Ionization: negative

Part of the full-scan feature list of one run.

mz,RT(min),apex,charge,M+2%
250.933,0.09,4.6e1,-,-
306.776,0.20,6.8e1,-,-
363.711,0.26,4.4e1,-,-
364.713,0.32,4.2e1,-,-
303.778,0.36,4.6e1,-,-
250.933,0.37,4.5e1,-,-
307.779,0.41,4.3e1,-,-
302.777,0.43,8.3e1,-,-
305.775,0.48,6.4e1,-,-
305.779,0.54,6.6e1,-,-
301.778,0.54,5.0e1,-,-
300.782,0.54,4.9e1,-,-
146.894,0.54,4.3e1,-,-
310.778,0.58,4.3e1,-,-
248.932,0.60,4.8e1,-,-
246.927,0.60,4.3e1,-,-
164.887,0.63,8.8e1,-,-
308.772,0.63,5.5e1,-,-
305.774,0.65,6.3e1,-,-
288.925,0.71,9.8e2,1,-
272.948,0.71,9.3e2,-,-
402.904,0.71,6.6e2,-,-
304.904,0.71,5.8e2,-,-
274.949,0.71,3.9e2,-,-
273.952,0.71,3.7e2,-,-
174.949,0.71,3.7e2,-,-
328.919,0.71,2.0e2,-,-
146.955,0.71,1.6e2,-,-
130.977,0.71,1.0e2,-,-
114.985,0.71,7.8e1,-,-
159.974,0.71,7.8e1,-,-
158.972,0.73,3.3e2,-,-
145.055,0.82,5.6e2,-,-
333.047,0.83,1.4e3,-,-
259.013,0.83,3.5e2,-,-
334.055,0.83,2.3e2,-,-
232.884,0.83,2.2e2,-,-
317.044,0.85,5.4e2,-,-
195.043,0.85,5.0e2,-,-
382.092,0.85,3.4e2,-,-
